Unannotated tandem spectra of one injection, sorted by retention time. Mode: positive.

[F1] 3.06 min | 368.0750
|m/e|Relative intensity|
|-----|-----|
|368.074|271|
|335.096|88|
|320.070|91|
|231.031|37|
|185.044|332|
|184.037|1000|
|154.027|96|
|153.068|70|
|152.066|796|
|151.005|35|
|140.063|67|
|139.055|26|
|138.050|193|
|137.042|59|
|136.036|45|
|123.063|52|
|122.057|283|
|92.046|158|

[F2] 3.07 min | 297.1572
|m/e|Relative intensity|
|-----|-----|
|279.215|106|
|239.990|270|
|238.998|125|
|237.992|1000|
|225.994|164|
|215.143|109|
|209.978|292|
|207.984|553|
|198.002|173|
|181.078|332|
|179.987|282|
|151.998|131|
|139.965|104|
|133.059|183|
|119.082|156|
|117.084|104|
|107.085|136|
|98.991|100|

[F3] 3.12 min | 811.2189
|m/e|Relative intensity|
|-----|-----|
|637.021|245|
|624.301|353|
|609.364|249|
|608.858|372|
|567.343|439|
|454.280|252|
|356.190|256|
|355.160|617|
|328.193|252|
|310.137|285|
|283.143|443|
|270.144|615|
|228.131|366|
|227.101|389|
|199.105|337|
|169.099|776|
|157.097|605|
|129.103|1000|

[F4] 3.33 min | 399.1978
|m/e|Relative intensity|
|-----|-----|
|287.115|208|
|286.226|169|
|265.179|173|
|263.124|189|
|243.059|167|
|223.026|171|
|222.027|281|
|220.027|973|
|211.146|171|
|206.031|242|
|204.986|169|
|204.031|1000|
|181.086|262|
|169.060|251|
|115.962|262|
|114.095|221|
|105.073|167|
|77.112|167|

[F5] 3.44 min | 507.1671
|m/e|Relative intensity|
|-----|-----|
|376.113|91|
|375.111|328|
|373.070|87|
|357.099|237|
|339.088|118|
|328.074|101|
|300.080|87|
|296.049|78|
|282.068|136|
|244.054|78|
|243.053|718|
|226.046|142|
|225.043|769|
|207.032|600|
|190.025|82|
|189.022|475|
|134.069|93|
|133.064|1000|

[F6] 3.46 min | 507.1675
|m/e|Relative intensity|
|-----|-----|
|409.105|195|
|375.111|252|
|339.089|289|
|328.075|329|
|300.079|243|
|282.134|329|
|282.069|264|
|257.196|192|
|243.053|606|
|225.044|1000|
|216.116|197|
|207.032|822|
|205.995|216|
|189.021|579|
|153.025|202|
|133.065|940|
|114.093|202|
|105.069|281|

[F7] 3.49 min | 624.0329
|m/e|Relative intensity|
|-----|-----|
|624.031|29|
|622.028|1000|
|558.013|44|
|540.004|125|
|477.987|49|
|475.994|28|
|455.986|27|
|413.975|25|
|393.970|28|

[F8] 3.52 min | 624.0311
|m/e|Relative intensity|
|-----|-----|
|624.031|26|
|622.029|1000|
|558.016|43|
|540.005|127|
|477.988|63|
|475.992|33|
|455.986|30|
|415.972|24|
|393.970|30|
|331.953|20|

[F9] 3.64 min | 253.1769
|m/e|Relative intensity|
|-----|-----|
|253.177|1000|
|236.162|150|
|214.087|133|
|195.093|189|
|191.038|152|
|189.031|117|
|183.010|124|
|169.105|111|
|167.131|117|
|156.990|124|
|154.915|145|
|149.063|214|
|143.024|148|
|140.066|115|
|137.078|118|
|115.002|113|
|114.963|147|
|108.994|136|

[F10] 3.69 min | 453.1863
|m/e|Relative intensity|
|-----|-----|
|453.187|1000|
|404.210|96|
|353.228|107|
|353.093|104|
|329.918|121|
|323.231|101|
|304.077|105|
|295.023|107|
|215.135|120|
|205.083|95|
|204.108|98|
|195.099|160|
|177.083|176|
|175.081|130|
|167.069|121|
|133.061|181|
|122.093|114|
|114.091|96|

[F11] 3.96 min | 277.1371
|m/e|Relative intensity|
|-----|-----|
|277.138|1000|
|275.269|100|
|257.113|105|
|221.080|106|
|202.051|101|
|201.040|126|
|193.103|109|
|191.053|125|
|189.036|101|
|149.021|114|
|141.002|108|
|136.061|100|
|133.063|137|
|131.044|128|
|123.078|123|
|119.080|119|
|117.067|105|
|102.971|111|

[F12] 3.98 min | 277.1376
|m/e|Relative intensity|
|-----|-----|
|277.136|1000|
|244.041|83|
|223.920|96|
|217.144|93|
|207.055|87|
|201.030|78|
|197.139|89|
|187.000|80|
|170.964|80|
|165.895|97|
|159.004|78|
|158.006|85|
|156.995|80|
|152.943|88|
|149.019|169|
|142.975|81|
|133.064|93|
|123.075|89|

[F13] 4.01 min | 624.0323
|m/e|Relative intensity|
|-----|-----|
|624.032|27|
|622.029|1000|
|558.016|41|
|540.005|137|
|477.989|44|
|475.992|33|
|455.985|39|
|415.969|25|
|413.974|24|
|393.969|37|

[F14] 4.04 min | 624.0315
|m/e|Relative intensity|
|-----|-----|
|624.031|21|
|622.029|1000|
|558.016|37|
|540.004|125|
|477.988|48|
|475.991|30|
|455.987|34|
|415.973|24|
|413.976|27|
|393.969|35|

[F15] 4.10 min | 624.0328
|m/e|Relative intensity|
|-----|-----|
|624.032|27|
|622.028|1000|
|558.015|40|
|540.005|133|
|477.989|51|
|475.993|39|
|455.986|24|
|413.976|26|
|393.971|35|
|331.954|22|

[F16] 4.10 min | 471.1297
|m/e|Relative intensity|
|-----|-----|
|471.131|1000|
|469.185|765|
|323.267|362|
|320.078|316|
|309.988|332|
|281.017|454|
|258.099|505|
|254.202|316|
|237.147|362|
|227.897|352|
|226.139|316|
|197.042|490|
|173.138|362|
|158.078|347|
|123.077|322|
|109.100|352|
|109.028|316|
|98.017|322|

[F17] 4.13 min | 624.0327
|m/e|Relative intensity|
|-----|-----|
|624.032|26|
|622.029|1000|
|558.015|45|
|540.005|130|
|477.988|64|
|475.991|39|
|455.986|24|
|413.975|24|
|393.969|31|

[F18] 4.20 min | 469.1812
|m/e|Relative intensity|
|-----|-----|
|469.182|1000|
|319.144|99|
|319.113|124|
|289.352|106|
|278.162|99|
|276.038|96|
|269.084|96|
|235.125|107|
|228.179|148|
|213.149|96|
|206.124|98|
|189.991|124|
|189.025|117|
|179.102|135|
|169.980|96|
|152.986|96|
|135.080|106|
|124.049|125|

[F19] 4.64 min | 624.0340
|m/e|Relative intensity|
|-----|-----|
|624.031|34|
|622.029|1000|
|558.016|42|
|541.007|20|
|540.004|150|
|477.988|61|
|475.992|33|
|455.985|38|
|415.972|24|
|413.975|23|
|393.969|41|
|331.952|28|

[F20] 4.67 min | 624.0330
|m/e|Relative intensity|
|-----|-----|
|624.032|31|
|622.029|1000|
|558.016|47|
|540.005|104|
|477.989|57|
|475.991|31|
|455.985|22|
|415.970|20|
|413.976|22|
|393.969|31|

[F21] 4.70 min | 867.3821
|m/e|Relative intensity|
|-----|-----|
|768.414|107|
|657.175|109|
|615.102|116|
|614.075|107|
|499.005|114|
|485.221|126|
|455.959|131|
|455.178|122|
|453.186|700|
|453.090|133|
|438.195|416|
|437.193|1000|
|381.104|117|
|369.964|102|
|351.102|112|
|208.001|184|
|148.041|112|
|117.997|103|

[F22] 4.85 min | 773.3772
|m/e|Relative intensity|
|-----|-----|
|437.194|38|
|389.200|38|
|388.196|156|
|387.192|772|
|333.138|24|
|332.134|153|
|331.130|1000|
|275.066|80|
|231.077|72|
|175.015|104|

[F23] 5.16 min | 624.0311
|m/e|Relative intensity|
|-----|-----|
|624.031|22|
|622.029|1000|
|558.016|39|
|540.005|116|
|477.988|55|
|475.992|28|
|455.986|24|
|393.969|34|

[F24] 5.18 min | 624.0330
|m/e|Relative intensity|
|-----|-----|
|624.031|32|
|622.029|1000|
|558.015|52|
|541.005|24|
|540.005|144|
|477.989|49|
|475.992|33|
|455.985|31|
|415.972|26|
|393.970|42|

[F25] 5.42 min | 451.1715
|m/e|Relative intensity|
|-----|-----|
|451.171|1000|
|449.332|104|
|448.730|131|
|421.778|115|
|411.960|120|
|411.440|118|
|367.171|100|
|356.152|117|
|343.110|105|
|341.231|110|
|312.261|165|
|311.261|185|
|283.117|102|
|272.014|104|
|184.074|99|
|147.118|173|
|142.023|135|
|95.088|122|

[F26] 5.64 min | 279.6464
|m/e|Relative intensity|
|-----|-----|
|216.980|149|
|210.967|183|
|198.967|192|
|192.956|613|
|185.076|144|
|184.072|1000|
|172.951|158|
|166.063|164|
|162.946|379|
|154.940|302|
|136.931|507|
|131.004|161|
|125.000|295|
|118.924|162|
|112.991|201|
|104.107|376|
|98.984|176|
|91.056|153|

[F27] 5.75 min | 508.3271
|m/e|Relative intensity|
|-----|-----|
|508.325|148|
|490.317|55|
|459.240|30|
|338.266|123|
|337.265|480|
|325.261|42|
|263.230|54|
|258.108|34|
|186.074|36|
|185.072|53|
|184.069|1000|
|173.016|59|
|163.009|29|
|155.007|92|
|140.064|34|
|124.998|74|
|104.105|195|
|98.982|68|

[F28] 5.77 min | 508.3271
|m/e|Relative intensity|
|-----|-----|
|508.324|119|
|338.268|256|
|337.266|1000|
|325.261|71|
|263.227|97|
|247.051|51|
|185.073|86|
|184.069|897|
|173.019|144|
|155.007|93|
|147.114|52|
|140.065|93|
|133.099|93|
|124.997|113|
|109.099|62|
|104.105|220|
|98.983|86|
|95.083|65|

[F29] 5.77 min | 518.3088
|m/e|Relative intensity|
|-----|-----|
|518.310|38|
|502.321|85|
|460.231|52|
|459.236|94|
|433.231|55|
|337.264|71|
|314.271|41|
|313.267|77|
|258.105|82|
|237.038|39|
|212.970|51|
|185.074|90|
|184.069|1000|
|180.132|41|
|146.980|79|
|124.998|63|
|104.123|38|
|104.105|219|

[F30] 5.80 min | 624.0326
|m/e|Relative intensity|
|-----|-----|
|624.032|26|
|622.029|1000|
|558.016|37|
|540.005|138|
|477.987|54|
|475.993|34|
|455.986|24|
|415.972|21|
|393.969|35|
|331.954|25|

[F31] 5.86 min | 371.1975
|m/e|Relative intensity|
|-----|-----|
|318.991|50|
|316.139|53|
|315.135|405|
|267.300|53|
|260.079|133|
|259.071|255|
|231.078|129|
|194.975|53|
|193.024|66|
|187.012|63|
|176.051|50|
|176.018|95|
|175.016|1000|
|147.116|58|
|140.928|68|
|139.115|47|
|119.920|46|
|118.919|48|

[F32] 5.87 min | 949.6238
|m/e|Relative intensity|
|-----|-----|
|498.344|53|
|497.343|236|
|496.340|1000|
|478.327|47|
|184.074|186|
|104.107|84|

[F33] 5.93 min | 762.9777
|m/e|Relative intensity|
|-----|-----|
|762.978|75|
|760.583|69|
|519.325|75|
|518.321|256|
|515.815|127|
|515.312|119|
|496.338|48|
|485.775|44|
|479.331|32|
|478.327|102|
|460.253|83|
|459.247|312|
|313.271|55|
|240.101|49|
|185.078|48|
|184.073|1000|
|105.111|55|
|104.108|574|

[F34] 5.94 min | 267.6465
|m/e|Relative intensity|
|-----|-----|
|210.964|244|
|198.965|192|
|195.944|129|
|192.958|173|
|184.074|474|
|181.964|119|
|181.032|166|
|180.955|173|
|172.952|192|
|163.949|145|
|162.947|317|
|154.941|365|
|136.932|1000|
|131.002|108|
|124.999|312|
|118.921|325|
|112.991|129|
|104.107|486|

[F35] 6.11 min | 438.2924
|m/e|Relative intensity|
|-----|-----|
|438.292|104|
|420.281|56|
|364.255|77|
|285.294|57|
|284.291|273|
|268.288|21|
|267.283|197|
|266.281|1000|
|155.009|75|
|98.984|20|

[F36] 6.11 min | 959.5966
|m/e|Relative intensity|
|-----|-----|
|482.307|39|
|481.305|212|
|480.302|1000|
|463.295|53|
|462.291|232|
|419.249|77|
|340.287|164|
|339.285|778|
|308.290|56|
|265.248|21|
|216.060|39|
|198.049|21|
|155.008|27|

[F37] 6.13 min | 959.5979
|m/e|Relative intensity|
|-----|-----|
|482.307|35|
|481.306|228|
|480.303|1000|
|463.294|50|
|462.291|231|
|419.249|71|
|341.290|21|
|340.288|174|
|339.285|885|
|308.290|44|
|265.249|21|
|216.060|41|
|155.009|27|

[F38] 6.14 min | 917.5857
|m/e|Relative intensity|
|-----|-----|
|482.307|40|
|481.305|216|
|480.301|819|
|463.296|69|
|462.291|296|
|439.292|170|
|438.292|506|
|420.282|60|
|419.248|88|
|340.287|224|
|339.284|1000|
|309.294|40|
|308.290|68|
|284.290|84|
|266.281|165|
|216.060|55|
|198.049|50|
|155.009|56|

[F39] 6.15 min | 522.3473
|m/e|Relative intensity|
|-----|-----|
|522.346|124|
|504.335|38|
|339.283|34|
|258.105|24|
|185.074|54|
|184.071|1000|
|124.998|61|
|104.106|195|

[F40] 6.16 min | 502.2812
|m/e|Relative intensity|
|-----|-----|
|502.281|191|
|476.204|87|
|475.203|134|
|460.243|235|
|459.240|1000|
|442.233|68|
|441.229|190|
|379.276|87|
|361.264|63|
|340.282|128|
|339.283|381|
|210.963|148|
|194.999|297|
|184.073|57|
|164.003|74|
|136.925|64|
|133.064|64|
|121.098|66|

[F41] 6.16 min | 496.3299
|m/e|Relative intensity|
|-----|-----|
|496.329|166|
|494.319|32|
|478.322|66|
|475.205|42|
|419.248|27|
|364.965|27|
|314.275|25|
|313.269|81|
|308.940|46|
|258.103|39|
|185.075|72|
|184.070|1000|
|172.952|43|
|163.047|29|
|151.023|23|
|124.999|62|
|107.086|21|
|104.106|113|

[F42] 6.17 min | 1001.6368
|m/e|Relative intensity|
|-----|-----|
|524.349|47|
|523.348|316|
|522.346|1000|
|504.334|52|
|480.336|49|
|184.071|232|
|104.105|120|

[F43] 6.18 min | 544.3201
|m/e|Relative intensity|
|-----|-----|
|544.319|159|
|541.810|28|
|504.327|30|
|487.253|40|
|486.250|307|
|485.248|1000|
|475.197|28|
|441.221|29|
|340.280|56|
|339.279|170|
|184.067|24|
|146.977|245|
|104.104|336|

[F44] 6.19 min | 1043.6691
|m/e|Relative intensity|
|-----|-----|
|1043.670|114|
|524.344|44|
|523.341|255|
|522.339|1000|
|504.327|53|
|184.068|213|
|104.104|130|

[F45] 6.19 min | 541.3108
|m/e|Relative intensity|
|-----|-----|
|541.310|45|
|511.776|21|
|505.327|24|
|504.328|82|
|486.250|132|
|485.247|1000|
|475.197|46|
|445.189|22|
|441.223|36|
|340.282|27|
|339.278|172|
|203.040|23|
|184.066|55|
|180.951|20|
|162.943|22|
|146.977|191|
|104.104|464|

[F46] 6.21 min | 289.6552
|m/e|Relative intensity|
|-----|-----|
|259.003|362|
|256.016|406|
|254.997|202|
|240.092|271|
|237.991|404|
|223.997|208|
|214.938|358|
|211.920|196|
|185.074|194|
|184.071|1000|
|181.023|385|
|153.018|202|
|148.983|211|
|136.932|267|
|128.961|341|
|124.998|356|
|104.105|450|
|93.070|206|

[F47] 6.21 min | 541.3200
|m/e|Relative intensity|
|-----|-----|
|505.336|37|
|504.337|60|
|504.270|26|
|486.259|105|
|485.343|26|
|485.256|1000|
|475.204|38|
|441.227|26|
|339.284|263|
|339.212|39|
|240.095|29|
|198.962|25|
|184.071|97|
|166.059|22|
|146.980|195|
|135.114|22|
|105.107|30|
|104.106|435|

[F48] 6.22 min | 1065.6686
|m/e|Relative intensity|
|-----|-----|
|1065.662|194|
|546.334|56|
|545.333|323|
|544.327|1000|
|536.472|51|
|536.360|65|
|523.347|67|
|522.342|193|
|518.315|61|
|510.351|62|
|486.257|156|
|485.256|287|
|471.250|48|
|428.115|50|
|185.075|60|
|184.070|155|
|105.108|57|
|104.105|368|

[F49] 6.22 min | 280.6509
|m/e|Relative intensity|
|-----|-----|
|228.970|234|
|210.965|269|
|201.044|177|
|198.965|164|
|192.953|285|
|190.958|153|
|184.069|1000|
|172.949|166|
|163.947|180|
|162.942|374|
|154.939|392|
|149.020|207|
|136.929|449|
|124.998|594|
|118.916|364|
|114.977|168|
|112.990|341|
|104.110|221|

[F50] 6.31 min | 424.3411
|m/e|Relative intensity|
|-----|-----|
|424.340|1000|
|365.282|114|
|339.819|109|
|313.205|188|
|297.147|105|
|254.155|112|
|246.223|127|
|235.204|129|
|184.074|176|
|183.053|108|
|182.996|173|
|169.009|117|
|163.149|155|
|163.012|167|
|144.100|253|
|104.107|109|
|97.100|103|
|95.087|103|

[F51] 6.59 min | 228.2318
|m/e|Relative intensity|
|-----|-----|
|228.231|1000|
|186.222|73|
|177.078|69|
|172.086|127|
|171.117|82|
|171.099|70|
|163.938|73|
|159.082|69|
|155.088|77|
|145.098|70|
|127.981|98|
|125.068|71|
|120.947|77|
|120.094|76|
|119.018|71|
|118.070|75|
|116.971|74|
|114.091|75|

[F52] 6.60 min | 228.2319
|m/e|Relative intensity|
|-----|-----|
|228.232|1000|
|213.064|82|
|203.921|85|
|193.048|82|
|176.967|74|
|155.084|74|
|151.138|86|
|143.953|80|
|141.956|73|
|135.077|77|
|132.033|94|
|131.085|82|
|128.060|80|
|123.044|82|
|118.923|82|
|113.970|81|
|98.978|76|
|97.992|92|

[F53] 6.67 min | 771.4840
|m/e|Relative intensity|
|-----|-----|
|771.485|1000|
|767.533|33|
|712.045|27|
|629.564|36|
|611.258|31|
|545.144|27|
|505.670|26|
|469.231|29|
|455.159|28|
|447.251|63|
|313.269|35|
|302.790|30|
|293.254|26|
|292.278|30|
|244.125|26|
|217.122|28|
|184.073|215|
|133.085|49|

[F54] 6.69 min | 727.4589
|m/e|Relative intensity|
|-----|-----|
|727.458|1000|
|641.354|23|
|617.170|21|
|594.198|18|
|540.272|20|
|480.334|18|
|455.161|37|
|339.288|42|
|337.279|25|
|313.274|20|
|304.189|18|
|237.132|17|
|223.133|17|
|185.073|26|
|184.074|40|
|171.099|17|
|169.027|17|
|147.081|20|

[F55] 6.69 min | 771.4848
|m/e|Relative intensity|
|-----|-----|
|771.485|1000|
|655.395|38|
|622.054|38|
|511.363|44|
|504.328|30|
|469.220|37|
|461.257|27|
|455.147|31|
|447.251|41|
|438.702|27|
|433.168|27|
|341.297|48|
|339.281|27|
|274.762|32|
|184.071|217|
|167.103|33|
|134.090|26|
|116.075|29|

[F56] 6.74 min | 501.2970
|m/e|Relative intensity|
|-----|-----|
|495.237|86|
|478.233|126|
|477.226|124|
|462.268|100|
|461.262|1000|
|459.217|68|
|443.252|116|
|381.296|81|
|346.957|97|
|342.307|66|
|341.304|533|
|308.944|131|
|290.934|124|
|247.205|59|
|195.003|159|
|192.958|59|
|136.931|92|
|120.966|97|

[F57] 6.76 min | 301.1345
|m/e|Relative intensity|
|-----|-----|
|301.135|154|
|267.116|76|
|228.975|258|
|224.985|78|
|217.949|71|
|210.963|74|
|194.966|71|
|192.953|397|
|190.960|134|
|184.072|72|
|172.947|130|
|171.015|126|
|158.184|109|
|154.939|536|
|149.033|81|
|145.097|106|
|136.928|1000|
|118.920|257|

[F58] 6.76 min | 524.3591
|m/e|Relative intensity|
|-----|-----|
|524.359|207|
|506.349|51|
|341.297|72|
|258.105|41|
|185.072|53|
|184.069|1000|
|166.060|22|
|124.998|46|
|104.105|169|

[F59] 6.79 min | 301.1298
|m/e|Relative intensity|
|-----|-----|
|301.132|271|
|299.338|278|
|259.004|218|
|240.090|187|
|210.960|255|
|198.961|225|
|192.950|224|
|184.066|1000|
|180.949|259|
|162.939|597|
|154.937|209|
|136.928|810|
|130.997|253|
|124.997|194|
|118.917|166|
|113.990|172|
|112.985|495|
|104.103|296|

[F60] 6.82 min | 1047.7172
|m/e|Relative intensity|
|-----|-----|
|1047.714|141|
|546.341|28|
|538.373|20|
|526.366|83|
|525.364|334|
|524.362|1000|
|507.355|23|
|506.350|65|
|184.070|255|
|104.106|115|

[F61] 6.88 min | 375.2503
|m/e|Relative intensity|
|-----|-----|
|375.249|1000|
|356.827|23|
|290.140|28|
|289.146|36|
|272.969|26|
|250.105|24|
|249.107|68|
|240.822|24|
|239.258|25|
|231.134|21|
|209.046|23|
|186.104|24|
|169.905|21|
|163.017|21|
|155.061|25|
|126.083|22|
|125.001|36|
|112.992|21|

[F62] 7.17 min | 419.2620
|m/e|Relative intensity|
|-----|-----|
|419.262|1000|
|378.175|122|
|377.169|238|
|340.255|88|
|339.209|173|
|295.189|97|
|237.092|100|
|188.032|114|
|184.069|131|
|179.028|92|
|170.027|92|
|169.022|440|
|155.006|462|
|146.108|89|
|143.059|105|
|125.002|168|
|112.996|402|
|99.988|87|

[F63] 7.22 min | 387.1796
|m/e|Relative intensity|
|-----|-----|
|385.388|120|
|339.213|113|
|336.349|123|
|331.121|382|
|330.967|101|
|288.836|103|
|275.056|248|
|260.159|155|
|240.047|103|
|231.063|145|
|225.051|133|
|218.163|113|
|214.957|103|
|176.010|111|
|175.010|1000|
|119.081|335|
|107.082|239|
|101.056|111|

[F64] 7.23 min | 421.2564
|m/e|Relative intensity|
|-----|-----|
|419.271|220|
|293.161|113|
|265.242|209|
|247.233|106|
|210.954|100|
|170.022|153|
|169.020|1000|
|163.040|106|
|163.010|167|
|156.007|206|
|155.007|720|
|135.110|132|
|112.995|609|
|98.982|587|
|96.089|140|
|95.097|102|
|95.085|184|
|93.069|102|

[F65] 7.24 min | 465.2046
|m/e|Relative intensity|
|-----|-----|
|465.203|1000|
|463.268|20|
|463.187|21|
|411.153|34|
|410.150|33|
|409.145|240|
|406.027|18|
|389.171|20|
|379.140|24|
|353.086|47|
|309.099|71|
|294.295|63|
|253.093|17|
|253.043|25|
|252.066|20|
|202.993|35|
|169.015|19|
|161.087|23|

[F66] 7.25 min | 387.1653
|m/e|Relative intensity|
|-----|-----|
|332.112|113|
|331.106|348|
|279.999|100|
|275.082|109|
|275.046|198|
|268.965|92|
|258.117|97|
|244.037|113|
|231.060|198|
|225.024|127|
|181.014|127|
|176.006|144|
|175.003|1000|
|159.181|97|
|137.036|94|
|136.924|108|
|135.111|92|
|120.084|100|

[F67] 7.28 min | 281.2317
|m/e|Relative intensity|
|-----|-----|
|221.071|102|
|202.866|106|
|163.139|116|
|158.885|101|
|153.120|148|
|150.940|196|
|150.021|218|
|149.015|1000|
|139.103|119|
|135.111|109|
|133.097|99|
|131.125|123|
|122.111|109|
|121.019|213|
|118.919|111|
|109.095|130|
|101.977|99|
|93.062|147|

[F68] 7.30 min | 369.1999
|m/e|Relative intensity|
|-----|-----|
|159.114|70|
|157.096|28|
|142.073|22|
|135.079|111|
|134.064|21|
|133.062|139|
|120.087|96|
|119.084|1000|
|117.068|28|
|115.056|21|
|107.084|136|
|105.068|40|
|104.062|34|
|103.052|42|
|91.053|22|

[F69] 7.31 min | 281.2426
|m/e|Relative intensity|
|-----|-----|
|279.137|119|
|238.173|131|
|234.890|117|
|233.897|128|
|231.941|106|
|178.892|111|
|168.916|115|
|167.144|131|
|163.150|104|
|150.025|336|
|149.133|235|
|149.020|1000|
|143.082|148|
|121.114|117|
|121.032|104|
|115.959|141|
|107.061|102|
|93.068|130|

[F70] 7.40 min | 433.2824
|m/e|Relative intensity|
|-----|-----|
|393.272|448|
|391.203|515|
|385.201|448|
|379.348|456|
|362.266|463|
|351.228|529|
|339.228|485|
|260.991|552|
|254.123|537|
|185.022|500|
|176.101|478|
|169.026|1000|
|158.999|522|
|139.020|478|
|119.085|669|
|112.998|823|
|93.071|434|
|87.936|500|

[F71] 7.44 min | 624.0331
|m/e|Relative intensity|
|-----|-----|
|624.029|30|
|622.028|1000|
|558.015|43|
|541.008|23|
|540.005|148|
|477.989|57|
|475.990|36|
|455.986|31|
|415.970|30|
|413.976|24|
|393.970|41|
|331.952|23|
|184.073|36|

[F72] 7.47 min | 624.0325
|m/e|Relative intensity|
|-----|-----|
|624.032|34|
|622.029|1000|
|558.015|46|
|541.008|22|
|540.005|146|
|477.988|57|
|475.992|31|
|455.985|35|
|413.976|24|
|393.971|40|

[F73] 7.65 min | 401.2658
|m/e|Relative intensity|
|-----|-----|
|401.264|1000|
|399.309|132|
|343.197|112|
|339.222|160|
|329.247|121|
|311.948|107|
|184.072|114|
|173.128|116|
|164.105|132|
|161.135|164|
|149.134|156|
|147.116|123|
|145.102|150|
|141.069|153|
|133.098|157|
|128.966|105|
|116.975|212|
|105.071|158|

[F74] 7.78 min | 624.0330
|m/e|Relative intensity|
|-----|-----|
|624.033|24|
|622.031|1000|
|558.016|50|
|541.009|22|
|540.006|123|
|477.989|59|
|475.994|33|
|455.989|34|
|415.974|29|
|413.976|26|
|393.971|52|
|331.954|24|

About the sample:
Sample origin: Homo sapiens
Instrument: maXis
Study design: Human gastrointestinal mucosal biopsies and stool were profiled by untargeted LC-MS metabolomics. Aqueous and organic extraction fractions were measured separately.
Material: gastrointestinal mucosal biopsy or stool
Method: organic extract, maXis
Title: Human dataset
Tags: Human, Gastrointestinal tract
